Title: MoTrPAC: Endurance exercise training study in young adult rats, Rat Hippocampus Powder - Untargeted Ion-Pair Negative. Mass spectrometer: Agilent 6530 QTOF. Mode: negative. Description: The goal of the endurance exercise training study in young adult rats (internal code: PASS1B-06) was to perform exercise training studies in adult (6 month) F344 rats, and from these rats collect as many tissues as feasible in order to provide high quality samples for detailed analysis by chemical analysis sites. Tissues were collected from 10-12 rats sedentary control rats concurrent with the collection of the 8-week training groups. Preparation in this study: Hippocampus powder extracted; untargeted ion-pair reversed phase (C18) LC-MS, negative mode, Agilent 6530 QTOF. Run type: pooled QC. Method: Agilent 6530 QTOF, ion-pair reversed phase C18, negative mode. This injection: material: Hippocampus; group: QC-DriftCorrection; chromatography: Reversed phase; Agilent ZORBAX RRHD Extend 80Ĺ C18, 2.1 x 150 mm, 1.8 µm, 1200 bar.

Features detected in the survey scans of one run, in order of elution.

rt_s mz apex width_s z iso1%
68 1061.032 1.6e3 7 - -
69 486.038 2.9e3 6 - -
74 286.978 4.0e3 4 - -
74 544.080 3.4e3 4 - -
74 792.244 3.4e3 4 - -
74 271.004 3.3e3 8 - -
74 242.080 2.6e3 5 - -
74 573.220 2.4e3 3 - -
74 361.139 2.3e3 3 - -
74 653.120 2.2e3 5 - -
74 316.117 1.5e3 5 - -
74 757.268 1.5e3 4 - -
75 410.128 4.3e3 4 - -
75 278.982 3.0e3 7 - -
75 459.141 2.7e3 4 - -
75 848.193 2.2e3 4 - -
75 537.006 1.7e3 5 - -
76 591.090 2.5e3 4 - -
77 507.144 4.6e3 6 - -
77 374.037 4.3e3 5 - -
77 727.232 2.2e3 6 1 42
77 364.094 1.1e3 4 - -
77 993.307 1.0e3 7 - -
78 601.202 4.0e3 5 1 24
78 851.230 2.2e3 6 - -
78 664.303 1.6e3 5 - -
78 988.357 1.4e3 5 - -
79 1073.395 4.1e3 6 1 43
79 388.159 2.8e3 4 - -
79 1170.039 1.9e3 4 - -
79 738.327 1.3e3 4 - -
79 1158.569 1.1e3 4 - -
79 538.271 1.1e3 4 - -
79 800.409 9.8e2 4 - -
80 1041.491 4.6e3 4 1 62
80 1047.548 4.2e3 4 1 50
80 1045.010 2.7e3 7 - -
80 1079.448 2.5e3 5 1 52
80 519.223 2.0e3 4 - -
80 407.200 1.8e3 4 - -
80 669.340 1.8e3 4 - -
80 1193.619 1.7e3 4 - -
80 277.059 1.3e3 6 - -
80 533.144 1.2e3 5 - -
81 857.456 4.0e3 4 - -
81 464.246 2.1e3 4 - -
81 283.113 1.9e3 4 - -
81 664.211 1.7e3 5 1 53
81 628.177 1.5e3 5 - -
81 795.280 1.5e3 5 - -
81 801.335 1.4e3 4 - -
81 430.152 1.3e3 4 - -
81 539.197 1.2e3 5 - -
81 1057.419 9.8e2 5 - -
82 466.123 3.4e3 10 - -
82 796.284 2.6e3 4 - -
82 590.266 1.6e3 4 - -
82 708.225 1.2e3 4 - -
82 472.180 1.2e3 6 - -
82 299.088 1.1e3 6 - -
83 569.213 4.6e3 3 - -
83 575.267 3.1e3 4 - -
84 847.355 4.0e3 5 - -
84 454.147 3.6e3 4 - -
84 313.128 3.5e3 5 - -
84 899.350 3.4e3 4 - -
84 762.226 2.3e3 3 - -
84 444.198 1.4e3 4 - -
84 696.222 1.2e3 5 - -
85 637.214 4.3e3 4 1 28
85 1008.274 3.4e3 4 1 21
85 857.304 3.2e3 4 - -
85 720.182 2.9e3 4 - -
85 1050.320 2.7e3 4 - -
85 1040.370 2.3e3 4 - -
85 861.199 1.8e3 4 - -
85 242.080 1.4e3 6 - -
85 1077.397 1.3e3 4 - -
85 1139.341 1.2e3 4 - -
85 607.200 1.1e3 4 - -
85 951.351 1.0e3 4 - -
85 961.295 1.0e3 8 - -
86 778.233 4.5e3 7 1 33
86 877.205 4.3e3 6 1 36
86 867.257 3.8e3 4 1 27
86 553.121 3.3e3 4 - -
86 422.050 3.2e3 4 - -
86 919.252 3.1e3 6 - -
86 694.140 3.1e3 5 - -
86 847.191 2.4e3 5 - -
86 716.119 1.8e3 6 - -
86 988.207 1.7e3 4 - -
86 905.205 1.6e3 4 - -
86 748.217 1.6e3 4 - -
86 1171.269 1.5e3 4 - -
86 1149.288 1.5e3 5 - -
86 722.142 1.4e3 4 - -
86 825.210 1.4e3 4 - -
86 863.159 1.4e3 5 - -
86 853.216 1.3e3 6 - -
86 879.288 1.3e3 4 - -
86 1191.335 1.3e3 5 - -
86 1020.301 1.3e3 4 - -
86 293.063 1.2e3 6 - -
86 873.111 1.2e3 6 - -
86 869.173 1.0e3 4 - -
86 1092.365 9.5e2 4 - -
87 899.186 3.0e3 6 1 20
87 1018.224 3.0e3 6 1 28
87 758.167 2.7e3 6 - -
87 617.149 2.6e3 6 - -
87 835.158 2.5e3 6 1 33
87 889.235 2.3e3 5 - -
87 915.156 1.9e3 5 - -
87 1181.221 1.8e3 6 - -
87 857.139 1.7e3 7 - -
87 1046.227 1.7e3 4 - -
87 1159.242 1.7e3 6 1 54
87 774.138 1.4e3 6 - -
87 1056.169 1.4e3 7 - -
87 1068.204 1.3e3 5 - -
87 941.234 1.3e3 5 - -
87 59.015 1.2e3 16 - -
87 1072.299 1.0e3 4 - -
87 976.178 1.0e3 5 - -
88 1040.205 2.5e3 6 - -
88 1060.268 2.3e3 8 1 32
88 318.988 1.9e3 14 - -
88 1082.252 1.5e3 6 - -
88 937.141 1.5e3 9 - -
88 921.166 1.4e3 5 - -
88 982.993 1.4e3 11 - -
88 998.161 1.4e3 7 - -
88 780.152 1.1e3 5 - -
88 1139.178 1.0e3 6 - -
88 1020.139 1.0e3 7 - -
88 1014.130 9.3e2 6 - -
89 486.078 2.0e3 11 - -
89 1078.158 1.5e3 6 - -
89 173.010 1.3e3 14 - -
89 1062.187 1.2e3 5 - -
89 1197.194 1.2e3 7 - -
89 1102.312 1.1e3 8 - -
90 627.099 3.7e3 14 - -
90 1108.171 1.9e3 10 - -
90 1114.183 1.5e3 13 - -
90 830.228 1.3e3 12 - -
90 1130.152 1.3e3 11 - -
90 953.102 1.1e3 15 - -
90 824.041 9.6e2 15 - -
91 929.201 4.4e3 9 1 24
91 1070.220 4.1e3 10 1 37
91 925.107 3.4e3 13 - -
91 951.183 3.2e3 9 1 19
91 971.248 1.8e3 8 - -
91 1112.266 1.5e3 10 - -
91 1134.248 1.3e3 11 - -
91 669.145 1.3e3 15 - -
91 982.019 1.2e3 68 - -
91 1104.076 1.2e3 13 - -
92 647.163 4.2e3 11 1 27
92 78.960 3.3e3 18 - -
92 1088.108 2.6e3 13 - -
92 1092.202 2.3e3 11 1 33
92 810.165 2.0e3 11 - -
92 506.145 2.0e3 11 - -
92 965.058 1.2e3 17 - -
92 1126.141 1.1e3 10 - -
92 665.052 1.0e3 21 - -
93 314.029 2.9e3 13 - -
93 174.041 2.5e3 12 - -
93 742.041 2.3e3 15 1 28
93 967.153 1.6e3 11 - -
93 628.101 1.3e3 11 - -
93 989.136 1.3e3 11 - -
93 1051.154 1.2e3 11 - -
93 943.074 1.1e3 14 - -
94 1191.173 4.0e3 11 1 31
94 726.071 3.6e3 13 1 23
94 1169.192 3.4e3 10 1 36
94 585.051 3.2e3 17 1 20
94 746.136 3.1e3 13 - -
94 764.023 2.6e3 14 - -
94 947.089 2.6e3 14 1 31
94 643.070 2.4e3 14 - -
94 1025.075 1.1e3 7 - -
94 638.975 1.1e3 15 - -
94 273.966 1.0e3 16 - -
94 1084.093 1.0e3 11 - -
95 704.088 3.5e3 15 1 27
95 986.126 3.2e3 11 1 29
95 460.005 3.1e3 16 - -
95 883.059 3.0e3 11 - -
95 601.022 2.9e3 12 - -
95 784.089 2.9e3 14 - -
95 1072.137 2.3e3 13 - -
95 1066.125 2.2e3 14 1 46
95 748.052 2.0e3 15 - -
95 790.100 1.8e3 15 - -
95 1127.144 1.8e3 12 1 44
95 927.024 1.8e3 12 - -
95 1094.120 1.3e3 16 - -
95 923.010 1.1e3 13 - -
95 901.026 1.1e3 12 - -
95 987.046 1.1e3 12 - -
96 1050.154 4.6e3 12 - -
96 303.013 4.4e3 17 - -
96 1008.107 3.3e3 12 1 25
96 867.089 3.2e3 12 - -
96 1149.126 2.9e3 12 1 37
96 905.041 2.8e3 14 1 22
96 1171.108 2.4e3 12 1 34
96 1187.078 2.4e3 11 1 41
96 1046.060 2.1e3 13 - -
96 1165.096 1.9e3 12 1 57
96 563.069 1.6e3 12 - -
96 1106.077 1.3e3 14 - -
96 802.057 1.1e3 13 - -
96 1148.124 9.6e2 16 - -
97 931.118 2.2e3 14 - -
97 1024.078 1.8e3 13 - -
97 1052.074 1.1e3 16 - -
97 618.990 1.0e3 14 - -
98 239.937 2.1e3 21 - -
98 1110.089 1.9e3 14 1 56
98 1062.028 1.2e3 15 - -
98 1148.042 1.1e3 13 - -
98 985.035 1.0e3 14 - -
98 801.973 9.7e2 16 - -
98 1128.056 9.5e2 14 - -
99 623.004 2.6e3 10 - -
99 1030.088 2.1e3 12 - -
99 889.070 2.0e3 12 - -
99 466.014 2.0e3 18 - -
99 1068.041 1.9e3 9 - -
99 806.070 1.8e3 15 - -
99 383.097 1.7e3 10 - -
99 1064.027 1.3e3 9 - -
99 969.068 1.2e3 17 - -
99 1193.091 1.1e3 16 - -
99 1090.021 1.1e3 15 - -
99 1126.056 1.0e3 17 - -
99 781.990 9.9e2 14 - -
99 803.973 9.9e2 10 - -
99 1144.025 9.5e2 18 - -
100 607.033 2.0e3 11 - -
100 1084.012 1.4e3 11 - -
100 942.992 1.4e3 8 - -
100 911.050 9.8e2 9 - -
101 786.005 1.5e3 21 - -
101 481.988 1.2e3 19 - -
102 949.007 1.1e3 18 - -
103 243.063 1.3e3 9 - -
103 644.984 1.1e3 7 - -
106 982.983 1.2e3 11 - -
106 194.906 9.8e2 11 - -
107 111.020 1.4e3 8 - -
107 59.015 9.3e2 7 - -
108 148.044 2.2e3 8 - -
108 319.077 2.0e3 6 - -
108 375.134 1.4e3 6 - -
108 646.002 1.0e3 8 - -
109 230.047 1.9e3 10 - -
110 470.040 1.1e3 10 - -
110 491.015 1.0e3 10 - -
111 552.040 1.3e3 8 - -
111 117.929 1.2e3 7 - -
111 720.972 9.8e2 14 - -
111 114.934 9.6e2 9 - -
112 576.942 9.8e2 5 - -
112 463.011 9.6e2 10 - -
114 141.017 2.0e3 9 - -
114 456.995 1.1e3 8 - -
117 463.014 1.7e3 17 - -
117 1038.933 1.5e3 43 - -
117 654.960 1.2e3 11 - -
118 538.999 1.3e3 17 - -
119 234.959 1.7e3 6 - -
119 381.008 1.3e3 24 - -
119 496.980 1.3e3 11 - -
120 720.978 1.4e3 9 1 35
120 580.986 1.2e3 12 - -
120 220.009 1.2e3 10 - -
120 374.993 1.2e3 14 - -
120 714.960 1.0e3 16 - -
121 397.006 3.2e3 10 - -
121 293.052 2.0e3 7 - -
121 473.022 1.4e3 8 - -
121 416.976 1.4e3 8 - -
121 495.000 1.1e3 7 - -
121 656.966 1.1e3 8 - -
121 315.001 1.0e3 5 - -
121 492.957 1.0e3 9 - -
121 392.965 9.4e2 18 - -
121 756.950 9.4e2 9 - -
122 135.032 4.6e3 12 - -
122 479.008 1.9e3 12 - -
122 490.962 1.7e3 9 - -
122 414.978 1.3e3 11 - -
122 572.972 1.1e3 11 - -
122 562.986 9.9e2 18 - -
123 474.969 1.5e3 14 - -
123 533.038 1.5e3 10 - -
123 451.040 1.4e3 8 - -
123 456.996 1.2e3 6 - -
123 321.018 1.2e3 9 - -
123 674.944 1.1e3 8 - -
123 498.980 1.0e3 8 - -
123 598.959 1.0e3 14 - -
123 982.982 9.9e2 6 - -
124 556.972 1.5e3 20 - -
124 561.005 1.2e3 10 - -
124 545.015 1.1e3 16 - -
125 480.985 1.3e3 29 - -
126 638.975 1.3e3 16 - -
129 250.952 2.0e3 8 - -
129 552.056 1.5e3 6 - -
129 531.084 1.3e3 7 - -
130 180.067 3.4e3 9 - -
130 415.147 1.2e3 9 - -
130 383.124 9.6e2 6 - -
131 491.136 2.0e3 8 - -
131 480.204 1.6e3 10 - -
131 486.221 1.6e3 8 - -
131 458.106 1.1e3 8 - -
131 570.138 9.5e2 5 - -
132 562.206 2.0e3 9 - -
132 409.129 1.9e3 9 - -
132 568.223 1.6e3 6 - -
132 333.143 1.5e3 7 - -
132 124.008 1.0e3 22 - -
133 236.004 1.6e3 10 - -
133 215.065 1.2e3 20 - -
134 611.182 1.7e3 9 - -
134 462.092 1.2e3 4 - -
135 534.083 1.8e3 9 - -
135 552.059 1.6e3 26 - -
135 610.072 1.6e3 8 - -
135 628.043 1.6e3 29 - -
136 528.072 1.1e3 16 - -
137 152.030 1.3e3 13 - -
137 1051.947 1.3e3 61 - -
137 458.100 1.1e3 9 - -
137 692.065 9.4e2 10 - -
138 529.177 1.8e3 17 - -
138 417.074 1.5e3 11 - -
139 616.083 1.4e3 13 - -
140 447.173 2.6e3 13 - -
140 424.137 2.4e3 10 - -
140 567.188 2.3e3 3 - -
140 117.930 1.7e3 34 - -
140 536.059 1.5e3 14 - -
140 583.153 1.4e3 11 - -
140 699.116 1.4e3 12 - -
140 377.123 1.2e3 15 - -
140 547.149 1.1e3 22 - -
141 359.150 2.8e3 10 - -
141 541.129 2.3e3 22 - -
141 607.291 1.8e3 5 - -
141 701.096 1.7e3 10 - -
141 370.080 1.7e3 30 - -
141 784.294 1.7e3 8 - -
141 867.322 1.3e3 6 - -
141 670.214 1.3e3 8 - -
141 687.156 1.1e3 12 - -
141 599.141 1.1e3 19 - -
141 517.139 1.1e3 18 - -
141 648.184 1.0e3 9 - -
142 512.228 3.6e3 8 - -
142 289.184 3.6e3 6 - -
142 643.174 3.1e3 11 1 27
142 696.275 2.9e3 8 - -
142 714.246 2.9e3 8 - -
142 600.249 2.5e3 10 - -
142 212.091 2.3e3 21 - -
142 536.219 2.3e3 7 - -
142 665.303 2.3e3 7 - -
142 649.194 2.2e3 8 - -
142 671.323 2.1e3 7 - -
142 459.125 2.1e3 11 - -
142 595.339 2.1e3 7 - -
142 448.195 1.8e3 6 - -
142 612.202 1.8e3 11 - -
142 524.266 1.7e3 9 - -
142 618.221 1.6e3 9 - -
142 676.234 1.5e3 11 - -
142 490.096 1.5e3 14 - -
142 708.313 1.5e3 7 - -
142 665.157 1.4e3 7 - -
142 778.277 1.4e3 8 - -
142 765.281 1.4e3 5 - -
142 824.399 1.3e3 4 - -
142 815.263 1.3e3 7 - -
142 588.112 1.3e3 7 - -
142 677.342 1.2e3 7 - -
142 760.367 1.1e3 4 - -
142 379.174 1.1e3 6 - -
142 776.208 9.9e2 7 - -
143 589.319 4.4e3 6 1 32
143 625.201 3.5e3 11 1 38
